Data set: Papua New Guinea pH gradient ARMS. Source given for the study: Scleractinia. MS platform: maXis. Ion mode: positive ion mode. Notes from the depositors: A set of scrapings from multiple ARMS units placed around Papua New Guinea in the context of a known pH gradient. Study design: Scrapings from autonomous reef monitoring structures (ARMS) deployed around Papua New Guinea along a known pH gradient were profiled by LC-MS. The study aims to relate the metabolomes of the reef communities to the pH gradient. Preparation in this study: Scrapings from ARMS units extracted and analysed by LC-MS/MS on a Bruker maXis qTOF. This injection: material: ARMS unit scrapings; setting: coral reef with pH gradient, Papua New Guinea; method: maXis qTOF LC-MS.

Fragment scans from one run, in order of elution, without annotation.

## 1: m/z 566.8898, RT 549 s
155.0869 = 0.19
158.9643 = 0.97
159.1124 = 0.17
159.9650 = 0.14
160.9734 = 0.16
183.1162 = 0.15
186.1367 = 0.12
209.1485 = 0.14
210.1332 = 0.18
213.1646 = 0.16
221.1175 = 0.15
226.7521 = 0.12
226.9505 = 1.00
227.9614 = 0.27
228.9467 = 0.19
243.9474 = 0.12
294.3220 = 0.15
294.9403 = 0.13
295.1625 = 0.13
302.0508 = 0.13
315.0229 = 0.11
319.2510 = 0.11
339.0533 = 0.12
343.1405 = 0.12
362.9158 = 0.11
431.1469 = 0.12
459.7305 = 0.16
498.3947 = 0.15
502.3033 = 0.14
503.3387 = 0.19
524.4059 = 0.15
527.4182 = 0.12
537.2213 = 0.10
538.2596 = 0.13
546.4306 = 0.15
564.4456 = 0.10

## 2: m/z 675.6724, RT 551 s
95.0941 = 0.20
148.9261 = 0.15
158.9673 = 0.16
169.1030 = 0.14
177.1732 = 0.20
185.1741 = 0.14
200.9515 = 0.85
213.2140 = 0.14
226.2199 = 0.14
226.9460 = 0.25
227.9554 = 0.14
228.9511 = 0.13
240.2324 = 0.18
254.2481 = 0.12
273.1623 = 0.14
294.9423 = 0.14
303.3089 = 0.17
304.3162 = 0.15
307.1463 = 0.13
321.3268 = 0.20
322.3236 = 0.18
328.2316 = 0.13
336.9278 = 1.00
336.9787 = 0.22
337.1613 = 0.19
338.3405 = 0.61
339.2549 = 0.14
339.3413 = 0.45
340.1682 = 0.16
356.2287 = 0.14
387.2412 = 0.14
404.9197 = 0.58
523.3310 = 0.13
582.9127 = 0.15
648.7812 = 0.17
664.0213 = 0.12

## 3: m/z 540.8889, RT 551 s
121.9499 = 0.13
133.0780 = 0.12
135.0042 = 0.11
144.0797 = 0.17
158.9608 = 0.28
172.9523 = 0.10
173.0753 = 0.15
184.8898 = 0.07
200.9528 = 1.00
201.0565 = 0.06
201.9520 = 0.14
202.9516 = 0.10
206.0166 = 0.09
226.9555 = 0.13
242.2811 = 0.10
242.9383 = 0.10
265.9674 = 0.14
268.9516 = 0.10
270.9761 = 0.16
291.1553 = 0.10
336.9249 = 0.17
360.3121 = 0.11
391.2107 = 0.14
393.3195 = 0.11
406.2958 = 0.13
446.9046 = 0.09
451.3373 = 0.11
497.2935 = 0.05
499.3905 = 0.11
505.2560 = 0.11
538.2452 = 0.13
539.3869 = 0.09

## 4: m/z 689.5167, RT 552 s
158.9648 = 0.18
173.0779 = 0.06
200.9501 = 0.08
216.9264 = 0.07
226.9480 = 0.17
227.9598 = 0.09
258.1230 = 0.08
281.9384 = 0.09
284.9170 = 0.08
291.2267 = 0.06
301.2111 = 0.06
316.2180 = 0.10
319.2226 = 0.06
336.9276 = 0.09
352.8936 = 0.08
353.2151 = 0.08
357.1968 = 0.07
363.9517 = 0.09
393.2880 = 0.05
396.1823 = 0.08
420.8044 = 0.06
428.9389 = 0.05
441.9664 = 0.07
447.9023 = 0.10
477.3054 = 0.05
484.2831 = 0.07
535.3456 = 0.07
536.8248 = 0.07
541.8997 = 0.07
569.3928 = 0.10
620.4666 = 0.06
623.3005 = 0.07
681.6968 = 0.06
686.4058 = 0.07
687.4729 = 0.11
689.5214 = 1.00

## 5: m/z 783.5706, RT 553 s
200.9437 = 0.04
226.9458 = 0.03
242.9216 = 0.03
336.9290 = 0.04
357.2513 = 0.03
378.9089 = 0.03
391.2817 = 0.03
393.2974 = 1.00
394.3037 = 0.30
395.2947 = 0.03
409.2670 = 0.03
411.2721 = 0.03
413.2668 = 0.58
414.2708 = 0.11
416.2851 = 0.06
430.9074 = 0.03
446.9065 = 0.04

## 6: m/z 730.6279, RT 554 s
158.9640 = 0.19
183.1109 = 0.06
184.0763 = 0.05
200.9490 = 0.06
226.9529 = 0.18
256.1253 = 0.05
261.1052 = 0.05
294.9439 = 0.06
295.9291 = 0.05
324.9086 = 0.04
329.1085 = 0.05
357.2438 = 0.04
360.3160 = 0.05
361.2876 = 0.04
362.9236 = 0.04
375.0263 = 0.04
391.3526 = 0.05
393.2974 = 1.00
393.3789 = 0.04
394.3036 = 0.39
395.3032 = 0.05
396.1824 = 0.05
403.3329 = 0.04
404.9052 = 0.04
420.9031 = 0.04
434.8991 = 0.04
498.9016 = 0.04
557.9398 = 0.04
585.1240 = 0.04
621.8805 = 0.04
660.4417 = 0.04
685.4954 = 0.04
686.2355 = 0.05
693.2236 = 0.08
695.4313 = 0.05
696.4918 = 0.06

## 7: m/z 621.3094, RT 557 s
107.9673 = 0.10
159.0823 = 0.10
161.0945 = 0.10
187.1126 = 0.10
199.1139 = 0.11
215.1448 = 0.09
223.0507 = 0.28
226.9561 = 0.18
230.9276 = 0.14
243.9379 = 0.11
261.0952 = 0.11
264.9231 = 0.10
271.2030 = 0.30
272.2076 = 0.18
279.1130 = 0.51
289.1313 = 0.11
297.1203 = 0.12
320.2258 = 0.10
335.1750 = 0.24
335.2271 = 0.10
338.7965 = 0.10
348.2206 = 0.11
362.9211 = 0.15
453.1228 = 0.39
454.1240 = 0.22
454.1741 = 0.16
473.8329 = 0.11
504.8351 = 0.11
509.1858 = 1.00
510.1925 = 0.33
510.1992 = 0.19
515.2173 = 0.10
565.2540 = 0.38
600.0346 = 0.13
618.4402 = 0.10
619.7623 = 0.10

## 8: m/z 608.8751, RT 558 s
103.0352 = 0.09
158.9637 = 0.26
159.9648 = 0.11
175.0311 = 0.11
200.9519 = 1.00
221.9733 = 0.09
226.9504 = 0.16
255.1223 = 0.15
265.9589 = 0.11
270.9757 = 0.10
290.1472 = 0.08
291.1346 = 0.10
295.9388 = 0.10
333.1749 = 0.12
336.9332 = 0.11
337.9214 = 0.07
343.2543 = 0.09
357.1980 = 0.09
371.2122 = 0.12
396.3125 = 0.11
399.2577 = 0.12
401.3521 = 0.07
420.8936 = 0.10
446.8955 = 0.08
473.8284 = 0.11
527.3718 = 0.09
549.2341 = 0.08
560.4283 = 0.10
563.2020 = 0.09
577.8954 = 0.15
605.4773 = 0.08
605.5165 = 0.07
606.4738 = 0.11
607.2513 = 0.08
607.3004 = 0.09
607.3347 = 0.08

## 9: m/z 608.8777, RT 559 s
131.0860 = 0.22
139.0390 = 0.16
158.9649 = 0.35
200.9514 = 0.83
200.9918 = 0.16
201.9522 = 0.16
219.0952 = 0.16
221.0822 = 0.15
226.9494 = 0.48
241.0994 = 0.17
265.9598 = 0.26
268.9405 = 0.23
296.9537 = 0.13
317.9121 = 0.17
336.9315 = 1.00
337.2165 = 0.16
337.9360 = 0.16
362.9263 = 0.41
378.9059 = 0.17
404.9132 = 0.44
430.9300 = 0.30
446.3666 = 0.15
447.8816 = 0.17
470.2406 = 0.20
472.9079 = 0.19
473.9117 = 0.14
475.4076 = 0.17
499.9248 = 0.15
501.4121 = 0.18
513.3813 = 0.27
566.1401 = 0.15
588.5327 = 0.16
590.4026 = 0.16
605.4885 = 0.26
606.3849 = 0.14
608.8721 = 0.15

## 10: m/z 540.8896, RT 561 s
132.9887 = 0.05
158.9640 = 0.13
197.9787 = 0.13
198.0851 = 0.07
198.9712 = 0.18
200.9519 = 1.00
200.9891 = 0.06
203.1335 = 0.05
226.9623 = 0.14
242.9356 = 0.06
244.9965 = 0.04
294.9409 = 0.09
303.1142 = 0.12
311.1148 = 0.09
313.1999 = 0.12
376.9370 = 0.13
401.4171 = 0.11
469.3567 = 0.09
475.2692 = 0.06
480.4026 = 0.08
500.3970 = 0.08
504.7604 = 0.12
506.3311 = 0.12
539.3046 = 0.08

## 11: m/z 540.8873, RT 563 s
133.1004 = 0.10
142.9372 = 0.10
153.1370 = 0.07
158.9622 = 0.21
197.0211 = 0.10
200.9498 = 1.00
201.0472 = 0.05
226.9500 = 0.29
234.9026 = 0.05
237.1225 = 0.10
300.3055 = 0.09
336.9306 = 0.11
352.1821 = 0.08
380.7542 = 0.08
383.2047 = 0.09
403.1472 = 0.15
407.2053 = 0.09
439.2201 = 0.09
480.5307 = 0.12
483.3531 = 0.10
505.8312 = 0.14
508.3229 = 0.04
539.3386 = 0.07

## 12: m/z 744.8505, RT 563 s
158.9625 = 0.29
199.8103 = 0.32
200.9541 = 0.29
201.9512 = 0.47
226.9473 = 1.00
242.9202 = 0.29
331.8784 = 0.43
334.9491 = 0.49
336.9220 = 0.69
339.0629 = 0.35
362.9247 = 0.28
393.2824 = 0.30
401.9533 = 0.28
404.9192 = 0.71
408.2139 = 0.28
430.9303 = 0.64
446.9154 = 0.30
469.9248 = 0.57
472.8981 = 0.94
473.9198 = 0.30
474.9368 = 0.34
498.9128 = 0.28
511.9053 = 0.31
537.9067 = 0.36
540.8862 = 0.55
608.8818 = 0.57
634.9135 = 0.34
674.5732 = 0.36
675.3540 = 0.33
676.3732 = 0.35
676.8443 = 0.28
677.9424 = 0.35
711.1558 = 0.29
741.5875 = 0.29
742.4115 = 0.38
742.6176 = 0.41

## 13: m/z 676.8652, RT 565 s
166.1239 = 0.15
200.9548 = 0.28
226.9552 = 0.21
243.9434 = 0.14
263.1244 = 0.10
265.9640 = 0.08
268.9347 = 0.11
336.9272 = 1.00
337.9243 = 0.09
360.3259 = 0.13
362.9263 = 0.20
374.8398 = 0.16
378.8926 = 0.14
379.9240 = 0.12
397.1757 = 0.11
401.9335 = 0.09
404.9125 = 0.31
405.9173 = 0.12
407.0167 = 0.10
430.9056 = 0.12
432.9157 = 0.10
447.8879 = 0.09
470.9897 = 0.11
472.8968 = 0.55
503.2832 = 0.10
514.9087 = 0.08
525.8223 = 0.11
541.9069 = 0.09
579.8812 = 0.10
637.2866 = 0.08
650.8920 = 0.10
651.8644 = 0.12
673.4419 = 0.12
674.3150 = 0.11
674.3563 = 0.12
674.4493 = 0.16

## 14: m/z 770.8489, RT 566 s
158.9698 = 0.23
226.9512 = 0.93
227.9542 = 0.12
228.9719 = 0.14
294.9413 = 0.11
315.1250 = 0.11
362.9235 = 1.00
363.9309 = 0.19
364.9299 = 0.11
378.2624 = 0.12
393.2993 = 0.12
394.9034 = 0.14
404.9125 = 0.14
405.9063 = 0.16
430.9183 = 0.53
431.8120 = 0.12
431.9084 = 0.15
436.3148 = 0.12
451.8062 = 0.12
471.1636 = 0.12
493.2669 = 0.13
498.8342 = 0.15
514.2283 = 0.15
547.4633 = 0.13
566.9063 = 0.14
567.2855 = 0.12
568.8698 = 0.14
570.8817 = 0.12
631.4698 = 0.11
634.7748 = 0.11
635.3102 = 0.11
637.2852 = 0.22
654.8318 = 0.15
683.4221 = 0.12
701.5525 = 0.12
707.4528 = 0.12

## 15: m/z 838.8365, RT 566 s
117.0938 = 0.10
224.1610 = 0.12
226.9513 = 1.00
294.9471 = 0.37
348.1202 = 0.10
361.2605 = 0.11
362.9243 = 0.69
365.2052 = 0.10
376.3141 = 0.10
409.1525 = 0.14
414.2972 = 0.15
422.2871 = 0.15
430.9162 = 0.84
432.2670 = 0.11
432.9193 = 0.21
437.2757 = 0.12
452.3563 = 0.11
482.1826 = 0.12
488.9008 = 0.11
498.8342 = 0.11
498.8945 = 0.25
499.9104 = 0.10
542.8862 = 0.11
558.2963 = 0.10
564.9652 = 0.15
566.8821 = 0.28
569.8813 = 0.12
605.4382 = 0.11
633.7623 = 0.11
637.2954 = 0.16
638.2618 = 0.15
655.3004 = 0.11
707.5428 = 0.10
751.3878 = 0.15
781.8024 = 0.10
835.5643 = 0.11

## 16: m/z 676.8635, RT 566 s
158.9638 = 0.15
174.1082 = 0.12
200.9495 = 0.22
215.1010 = 0.18
226.9505 = 0.41
227.9491 = 0.15
243.9441 = 0.13
305.1784 = 0.14
310.9208 = 0.15
324.2627 = 0.14
336.9262 = 1.00
337.9263 = 0.14
338.9319 = 0.18
362.9306 = 0.22
362.9799 = 0.18
395.1842 = 0.17
404.9124 = 0.63
430.9099 = 0.17
472.6984 = 0.22
472.9007 = 0.31
473.8371 = 0.12
473.9108 = 0.12
474.9251 = 0.17
537.8344 = 0.20
545.8580 = 0.17
556.8958 = 0.12
566.8874 = 0.11
568.9885 = 0.18
582.8915 = 0.24
608.8807 = 0.27
611.1122 = 0.14
611.4321 = 0.15
650.8705 = 0.13
660.3895 = 0.12
673.4436 = 0.12
673.5201 = 0.14

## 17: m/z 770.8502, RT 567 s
104.9919 = 0.14
158.9636 = 0.33
226.9491 = 1.00
227.9465 = 0.10
228.9541 = 0.13
271.9828 = 0.11
278.1883 = 0.10
294.9345 = 0.19
325.0521 = 0.11
335.0489 = 0.11
336.9349 = 0.14
354.8928 = 0.14
362.9258 = 0.91
363.9243 = 0.14
378.9018 = 0.10
381.3347 = 0.15
415.2786 = 0.11
430.9150 = 0.48
430.9569 = 0.13
431.9095 = 0.13
435.1896 = 0.13
468.3605 = 0.11
495.8612 = 0.10
498.9043 = 0.24
514.8837 = 0.14
539.2114 = 0.14
567.2768 = 0.10
584.3057 = 0.13
634.8609 = 0.11
635.4048 = 0.10
637.2913 = 0.22
700.3917 = 0.10
707.5756 = 0.10
708.5605 = 0.18
730.1403 = 0.12
767.5016 = 0.14

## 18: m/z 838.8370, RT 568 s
158.9611 = 0.23
226.9517 = 0.50
227.9525 = 0.18
294.9421 = 0.25
295.9393 = 0.11
296.9398 = 0.12
348.2135 = 0.12
362.9238 = 0.77
363.0107 = 0.11
365.9059 = 0.13
378.0926 = 0.10
403.2928 = 0.13
430.9148 = 1.00
431.0061 = 0.18
431.9183 = 0.11
432.9092 = 0.11
456.8208 = 0.10
486.9804 = 0.11
495.3074 = 0.10
498.8963 = 0.52
499.2483 = 0.12
501.4385 = 0.13
511.2998 = 0.10
531.8840 = 0.10
566.8954 = 0.10
567.8840 = 0.19
569.3881 = 0.09
579.8883 = 0.10
634.8810 = 0.16
635.4384 = 0.12
637.2847 = 0.16
703.8589 = 0.09
705.2535 = 0.18
748.8216 = 0.13
777.5358 = 0.10
833.2092 = 0.11

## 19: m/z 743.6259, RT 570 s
158.9619 = 0.11
200.9559 = 0.33
216.9172 = 0.13
226.9537 = 0.32
265.9590 = 0.23
266.9642 = 0.13
270.9747 = 0.15
276.9377 = 0.15
293.0902 = 0.13
336.9254 = 1.00
362.1952 = 0.13
362.9247 = 0.13
380.3206 = 0.13
383.7316 = 0.11
401.9422 = 0.12
403.2240 = 0.11
404.9160 = 0.32
412.3103 = 0.13
430.9106 = 0.15
441.9405 = 0.11
445.0755 = 0.12
453.3640 = 0.14
472.9065 = 0.21
473.9105 = 0.14
484.3084 = 0.13
530.9057 = 0.11
582.8796 = 0.20
595.1835 = 0.11
625.1937 = 0.11
650.8781 = 0.11
651.8721 = 0.11
652.8010 = 0.13
721.8220 = 0.10
740.2728 = 0.13
741.5227 = 0.12
743.6273 = 0.75

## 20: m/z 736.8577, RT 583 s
158.9628 = 0.30
226.9504 = 1.00
235.1408 = 0.22
237.1042 = 0.18
243.9436 = 0.24
259.9159 = 0.19
265.9666 = 0.19
336.9193 = 0.29
362.9216 = 0.43
369.2051 = 0.17
379.9163 = 0.26
393.2947 = 0.20
430.1916 = 0.21
430.9152 = 0.39
431.1415 = 0.18
435.9110 = 0.26
447.4167 = 0.18
466.2339 = 0.23
467.5193 = 0.20
468.5314 = 0.17
468.9062 = 0.21
472.9039 = 0.22
498.8933 = 0.22
499.8250 = 0.17
500.9113 = 0.18
514.3539 = 0.21
556.8667 = 0.22
569.8376 = 0.18
598.8299 = 0.17
600.8771 = 0.21
603.3292 = 0.24
635.8640 = 0.18
671.3273 = 0.18
702.8065 = 0.25
702.8551 = 0.20
733.5114 = 0.32

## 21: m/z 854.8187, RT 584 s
158.9643 = 0.24
160.9578 = 0.19
226.9494 = 1.00
265.9699 = 0.12
306.8908 = 0.18
327.0203 = 0.19
345.2293 = 0.13
430.9012 = 0.53
431.9130 = 0.19
442.8609 = 0.16
446.8760 = 0.18
446.9027 = 0.25
447.8909 = 0.26
447.9473 = 0.12
484.3956 = 0.19
498.9022 = 0.28
514.8834 = 0.17
514.9769 = 0.12
515.8909 = 0.21
540.8768 = 0.15
566.8934 = 0.15
577.4019 = 0.15
582.8704 = 0.24
583.8804 = 0.21
583.9115 = 0.13
647.8976 = 0.15
650.8847 = 0.14
651.8651 = 0.27
671.4814 = 0.13
692.8126 = 0.12
718.8591 = 0.14
719.4065 = 0.12
719.8549 = 0.13
741.8485 = 0.14
752.6144 = 0.15
851.3016 = 0.12

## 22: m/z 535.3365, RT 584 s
90.9810 = 0.12
129.9876 = 0.13
142.9393 = 0.57
158.9636 = 0.21
159.9753 = 0.13
226.9524 = 0.22
228.9545 = 0.09
230.9251 = 0.09
265.9549 = 0.08
266.9684 = 0.06
267.0595 = 0.08
293.1799 = 0.07
295.1596 = 0.12
298.9155 = 0.10
301.2080 = 0.07
304.1719 = 0.10
307.1817 = 0.05
319.0987 = 0.09
320.9144 = 0.08
331.2462 = 0.10
338.9036 = 0.09
377.1341 = 0.11
378.9256 = 0.06
401.2736 = 0.05
414.3227 = 0.10
416.8787 = 0.11
425.3529 = 0.06
430.7056 = 0.08
444.8168 = 0.06
467.2206 = 0.12
471.3421 = 0.09
472.3624 = 0.08
525.3370 = 0.10
533.3798 = 0.11
533.4577 = 0.15
535.3414 = 1.00

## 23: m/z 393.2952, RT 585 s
122.9808 = 0.90
129.9856 = 0.81
132.9864 = 0.52
136.0168 = 0.93
214.1569 = 0.75
226.9533 = 0.52
261.1731 = 1.00
333.2050 = 0.45
334.1757 = 0.58
393.3004 = 0.68

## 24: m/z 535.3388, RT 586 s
129.9906 = 0.17
142.9375 = 0.33
142.9592 = 0.07
158.9620 = 0.27
159.9726 = 0.10
167.0827 = 0.13
197.9697 = 0.06
226.9491 = 0.41
226.9770 = 0.08
230.9309 = 0.09
246.0658 = 0.06
260.9380 = 0.11
261.1502 = 0.07
262.0258 = 0.08
265.9577 = 0.07
265.9837 = 0.11
281.1471 = 0.09
298.9220 = 0.07
300.2999 = 0.11
329.2602 = 0.10
350.2032 = 0.12
359.1874 = 0.06
363.9176 = 0.11
378.2475 = 0.10
389.3394 = 0.07
401.2213 = 0.06
405.3177 = 0.07
424.7985 = 0.05
440.3113 = 0.08
448.3953 = 0.06
466.2783 = 0.06
477.2794 = 0.07
501.3718 = 0.06
519.2643 = 0.06
533.3400 = 0.10
535.3412 = 1.00

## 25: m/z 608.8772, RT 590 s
109.1055 = 0.09
129.9840 = 0.09
150.1306 = 0.07
158.9546 = 0.06
200.9518 = 1.00
201.9617 = 0.08
202.9458 = 0.06
226.9504 = 0.14
235.1291 = 0.08
236.1424 = 0.07
243.9442 = 0.10
251.1237 = 0.06
265.9737 = 0.05
268.9550 = 0.08
269.8631 = 0.06
279.1548 = 0.07
295.9390 = 0.05
311.9360 = 0.07
317.9045 = 0.05
336.9217 = 0.16
337.9216 = 0.07
347.2075 = 0.06
362.2638 = 0.06
362.9194 = 0.08
378.9092 = 0.06
379.9248 = 0.08
404.8966 = 0.07
405.2652 = 0.05
418.2563 = 0.08
471.3366 = 0.06
471.4187 = 0.06
472.1839 = 0.08
510.0445 = 0.06
527.9984 = 0.05
539.4405 = 0.08
606.4379 = 0.05

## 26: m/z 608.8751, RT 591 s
135.0615 = 0.23
158.9642 = 0.13
200.9147 = 0.10
200.9532 = 1.00
201.9578 = 0.11
216.9256 = 0.12
218.9234 = 0.13
226.9483 = 0.18
227.9576 = 0.14
236.1794 = 0.17
242.9265 = 0.14
265.9554 = 0.20
266.9573 = 0.13
296.9387 = 0.15
336.8350 = 0.11
336.9247 = 0.89
337.9390 = 0.18
362.9206 = 0.13
378.8991 = 0.11
379.9160 = 0.11
381.1855 = 0.11
404.9172 = 0.51
405.8331 = 0.11
405.9196 = 0.11
406.9525 = 0.11
430.9104 = 0.20
444.8396 = 0.12
470.9508 = 0.12
472.8950 = 0.27
476.2998 = 0.12
498.8907 = 0.11
521.1642 = 0.16
529.3056 = 0.16
569.4572 = 0.12
605.4025 = 0.11
607.3641 = 0.14

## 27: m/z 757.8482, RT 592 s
158.9642 = 0.26
216.9219 = 0.18
226.9512 = 1.00
227.9482 = 0.20
251.1388 = 0.18
265.9632 = 0.21
277.9416 = 0.18
321.2443 = 0.19
336.9315 = 0.25
352.8995 = 0.24
362.9242 = 0.29
366.1329 = 0.16
385.2802 = 0.22
393.3035 = 0.21
404.9187 = 0.21
420.7987 = 0.23
420.8780 = 0.41
430.9047 = 0.25
430.9148 = 0.32
444.9068 = 0.17
454.1602 = 0.20
488.8693 = 0.18
489.8814 = 0.18
498.8952 = 0.19
534.2529 = 0.21
540.8743 = 0.18
553.8647 = 0.22
556.8522 = 0.19
557.9047 = 0.19
570.8495 = 0.24
588.7859 = 0.20
608.8801 = 0.24
609.8716 = 0.18
622.3148 = 0.17
743.8766 = 0.17
755.6580 = 0.26

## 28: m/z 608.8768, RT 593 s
90.9826 = 0.07
129.9872 = 0.08
133.0041 = 0.08
134.9991 = 0.06
158.9636 = 0.14
197.9696 = 0.07
200.9500 = 1.00
201.9499 = 0.06
202.9592 = 0.08
226.9526 = 0.23
242.9282 = 0.07
249.1307 = 0.09
249.1621 = 0.09
252.8702 = 0.08
265.9575 = 0.10
266.9639 = 0.07
268.9423 = 0.05
270.9818 = 0.05
310.9378 = 0.08
329.2518 = 0.06
336.9273 = 0.16
362.9244 = 0.07
379.9212 = 0.08
383.8987 = 0.05
418.9964 = 0.07
420.8479 = 0.07
447.8958 = 0.08
521.3871 = 0.06
538.3134 = 0.06
539.3667 = 0.07
554.7271 = 0.06
590.1295 = 0.05
590.5985 = 0.05
601.3990 = 0.06
605.4125 = 0.06
606.4119 = 0.07

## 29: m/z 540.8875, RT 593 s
135.0014 = 0.08
158.9637 = 0.17
174.9495 = 0.06
182.9649 = 0.06
200.9506 = 1.00
201.0587 = 0.04
201.9599 = 0.05
202.9580 = 0.09
226.9481 = 0.20
235.8096 = 0.03
262.8889 = 0.04
265.9533 = 0.06
266.9866 = 0.03
270.9654 = 0.06
288.9580 = 0.04
374.9171 = 0.04
443.9084 = 0.04
475.2495 = 0.06
482.3302 = 0.05
497.3541 = 0.04
511.1271 = 0.04
538.3457 = 0.06
539.3286 = 0.04

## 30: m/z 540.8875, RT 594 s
128.9502 = 0.08
129.9828 = 0.10
132.9606 = 0.07
132.9881 = 0.08
135.0015 = 0.07
158.9579 = 0.22
197.9752 = 0.07
200.9518 = 1.00
202.9540 = 0.08
203.1780 = 0.08
217.1810 = 0.10
217.9765 = 0.06
226.9467 = 0.43
243.9345 = 0.09
264.2688 = 0.08
265.9673 = 0.10
277.1893 = 0.09
291.8886 = 0.10
294.8577 = 0.10
298.9074 = 0.06
330.8429 = 0.08
372.2670 = 0.13
375.7965 = 0.06
399.3528 = 0.07
417.1819 = 0.03
434.2798 = 0.07
497.2747 = 0.11
501.2100 = 0.05
539.2562 = 0.05

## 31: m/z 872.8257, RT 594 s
158.9651 = 0.41
217.1693 = 0.22
226.9514 = 1.00
265.9570 = 0.13
294.9344 = 0.16
299.1483 = 0.14
362.9312 = 0.13
393.2791 = 0.17
394.3099 = 0.12
430.9108 = 0.29
437.1836 = 0.16
447.2023 = 0.15
527.8832 = 0.14
566.8834 = 0.27
566.8970 = 0.29
569.8806 = 0.15
599.8777 = 0.15
600.8725 = 0.17
601.8876 = 0.14
634.8640 = 0.16
666.8228 = 0.14
666.9718 = 0.18
669.2918 = 0.14
679.2292 = 0.18
711.0720 = 0.13
719.2734 = 0.15
734.8243 = 0.18
735.8389 = 0.13
738.4595 = 0.16
761.8425 = 0.14
770.8647 = 0.16
773.8146 = 0.21
808.8923 = 0.14
826.8371 = 0.14
841.8578 = 0.17
870.7752 = 0.14

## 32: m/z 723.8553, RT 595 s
158.9597 = 0.18
200.9530 = 0.15
226.9503 = 1.00
227.9489 = 0.13
253.1426 = 0.14
265.1722 = 0.18
284.9062 = 0.16
291.1988 = 0.15
321.1984 = 0.14
362.9232 = 0.17
379.9475 = 0.13
393.2910 = 0.13
404.9241 = 0.19
430.9040 = 0.26
447.9135 = 0.14
448.9253 = 0.16
453.8759 = 0.13
472.8965 = 0.18
521.8511 = 0.15
531.2907 = 0.14
540.8886 = 0.27
540.9352 = 0.15
566.9152 = 0.13
567.2896 = 0.19
584.4698 = 0.17
587.5849 = 0.17
591.5425 = 0.15
605.9078 = 0.14
608.8636 = 0.14
637.4293 = 0.20
645.5800 = 0.14
659.2805 = 0.13
682.8387 = 0.19
685.4571 = 0.14
685.7281 = 0.16
686.4266 = 0.13

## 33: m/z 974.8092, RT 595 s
158.9613 = 0.17
226.9477 = 0.52
227.9577 = 0.10
234.8845 = 0.13
244.9144 = 0.11
271.9852 = 0.14
294.9395 = 0.13
336.9219 = 0.14
354.0861 = 0.10
362.9226 = 0.38
387.2087 = 0.09
430.9118 = 1.00
472.8814 = 0.11
498.8994 = 0.52
502.8462 = 0.13
563.8484 = 0.11
566.8946 = 0.42
567.8859 = 0.11
567.8997 = 0.16
569.8802 = 0.10
632.8747 = 0.12
633.2152 = 0.12
634.8777 = 0.36
635.2601 = 0.13
636.8612 = 0.10
637.2781 = 0.11
683.8372 = 0.10
702.8549 = 0.24
728.1656 = 0.11
761.8585 = 0.14
770.8541 = 0.19
820.8217 = 0.11
910.2794 = 0.10
936.3239 = 0.14
944.4957 = 0.13
972.7277 = 0.12

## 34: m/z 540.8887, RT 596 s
129.9872 = 0.16
132.9901 = 0.11
134.9991 = 0.09
158.9668 = 0.13
159.9670 = 0.11
166.0958 = 0.08
174.9518 = 0.07
180.0745 = 0.09
184.8874 = 0.07
197.9750 = 0.07
200.9505 = 1.00
204.9861 = 0.08
226.9541 = 0.30
229.9935 = 0.10
242.9251 = 0.08
243.9436 = 0.07
251.1200 = 0.06
265.9568 = 0.08
270.9851 = 0.08
283.2657 = 0.08
291.3311 = 0.06
336.9251 = 0.10
363.0399 = 0.04
422.9123 = 0.05
518.3424 = 0.04
522.4056 = 0.05
523.2793 = 0.07
523.5388 = 0.07
538.7430 = 0.03

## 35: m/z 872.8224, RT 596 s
158.9618 = 0.13
226.9503 = 1.00
227.9547 = 0.13
242.9313 = 0.13
265.9796 = 0.19
275.0033 = 0.13
294.9345 = 0.13
352.9037 = 0.18
361.2750 = 0.19
362.9256 = 0.30
362.9678 = 0.16
393.3065 = 0.12
421.3380 = 0.14
430.9064 = 0.28
462.8880 = 0.14
464.8597 = 0.13
485.3903 = 0.12
498.9149 = 0.14
514.8730 = 0.13
532.8695 = 0.15
566.9062 = 0.16
572.8391 = 0.16
598.8326 = 0.14
608.8895 = 0.12
634.8613 = 0.12
667.8351 = 0.14
676.8832 = 0.13
677.8912 = 0.14
704.8707 = 0.11
736.8375 = 0.21
739.4545 = 0.19
770.8497 = 0.20
826.2873 = 0.19
859.7769 = 0.12
869.5496 = 0.12
870.4341 = 0.12

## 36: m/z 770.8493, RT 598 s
77.0356 = 0.03
129.9854 = 0.04
158.9641 = 0.11
159.9600 = 0.05
216.9324 = 0.04
226.9522 = 1.00
243.9382 = 0.04
294.9375 = 0.11
296.8747 = 0.04
331.1153 = 0.06
331.2131 = 0.04
353.2788 = 0.03
362.9267 = 0.55
363.9269 = 0.05
376.2297 = 0.04
378.9112 = 0.05
427.2714 = 0.04
430.8413 = 0.04
430.9146 = 0.36
431.9377 = 0.04
432.9341 = 0.04
434.5008 = 0.03
439.2345 = 0.04
441.2974 = 0.03
443.9226 = 0.04
472.9199 = 0.05
498.9024 = 0.08
500.9352 = 0.04
502.8969 = 0.03
566.8989 = 0.04
570.4191 = 0.04
615.8602 = 0.03
640.8473 = 0.05
700.3839 = 0.04
709.0534 = 0.03
768.5333 = 0.04

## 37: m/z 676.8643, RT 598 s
129.9877 = 0.17
158.9673 = 0.15
200.9499 = 0.49
201.0171 = 0.14
226.9502 = 0.66
227.9608 = 0.25
238.1695 = 0.13
242.9135 = 0.25
265.9666 = 0.33
268.9358 = 0.21
270.9794 = 0.14
309.2392 = 0.17
336.9265 = 0.94
336.9824 = 0.23
337.9220 = 0.14
349.2877 = 0.14
362.9257 = 0.26
378.9290 = 0.13
401.9344 = 0.27
404.6889 = 0.13
404.9159 = 0.99
430.9109 = 0.18
446.8711 = 0.17
446.9300 = 0.14
469.9286 = 0.48
472.9051 = 1.00
477.1142 = 0.14
498.9016 = 0.14
506.4692 = 0.21
514.9876 = 0.14
540.8860 = 0.37
583.8712 = 0.16
608.3220 = 0.13
608.8571 = 0.13
634.8777 = 0.13
645.1014 = 0.13

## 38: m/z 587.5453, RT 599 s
90.9713 = 0.11
108.9498 = 0.12
158.9648 = 0.10
200.9522 = 0.12
214.0576 = 0.09
226.9508 = 0.36
227.9555 = 0.19
228.9451 = 0.10
235.1294 = 0.14
237.0161 = 0.07
242.9322 = 0.09
243.9507 = 0.11
244.9744 = 0.08
247.1315 = 0.10
294.9370 = 0.09
301.2104 = 0.11
336.9352 = 0.11
362.9217 = 0.10
367.0145 = 0.10
377.2224 = 0.12
381.1093 = 0.13
386.9594 = 0.09
404.9028 = 0.19
415.2341 = 0.08
430.9247 = 0.10
434.8950 = 0.09
472.9074 = 0.08
475.9890 = 0.07
498.8987 = 0.13
518.3487 = 0.08
540.8996 = 0.10
584.3828 = 0.09
585.2298 = 0.10
585.4675 = 0.09
585.5043 = 0.08
587.5533 = 1.00

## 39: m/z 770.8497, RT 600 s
158.9626 = 0.11
191.0613 = 0.05
201.9545 = 0.04
226.9505 = 1.00
227.9543 = 0.09
235.2082 = 0.05
262.0896 = 0.05
262.2346 = 0.05
263.1249 = 0.05
265.9539 = 0.05
294.9377 = 0.19
297.1279 = 0.05
306.1734 = 0.04
339.1920 = 0.06
362.8697 = 0.05
362.9285 = 0.55
363.9275 = 0.06
405.2688 = 0.05
426.9702 = 0.05
428.9093 = 0.05
430.8528 = 0.05
430.9144 = 0.42
431.9174 = 0.06
435.3174 = 0.05
497.3148 = 0.06
557.8633 = 0.05
566.8952 = 0.06
570.8553 = 0.05
572.8636 = 0.05
595.8295 = 0.05
621.2490 = 0.05
637.2811 = 0.05
695.2094 = 0.05
702.8798 = 0.05
707.5424 = 0.05
767.5114 = 0.05

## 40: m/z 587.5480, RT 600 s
158.9612 = 0.20
191.1384 = 0.08
200.9484 = 0.10
226.1438 = 0.12
226.9517 = 0.46
228.9623 = 0.13
242.9192 = 0.13
244.9583 = 0.12
259.2300 = 0.10
266.9578 = 0.14
269.0886 = 0.10
279.1944 = 0.09
315.1539 = 0.10
315.9449 = 0.10
316.8654 = 0.10
334.9499 = 0.10
336.9283 = 0.32
338.9318 = 0.09
364.9426 = 0.13
379.2343 = 0.10
381.3184 = 0.12
393.9545 = 0.10
401.9303 = 0.13
404.9222 = 0.10
405.9181 = 0.16
409.2730 = 0.11
430.9095 = 0.12
434.4666 = 0.10
472.9102 = 0.19
528.3363 = 0.12
562.4841 = 0.13
567.8304 = 0.11
571.4593 = 0.08
584.4681 = 0.25
585.4019 = 0.09
587.5472 = 1.00
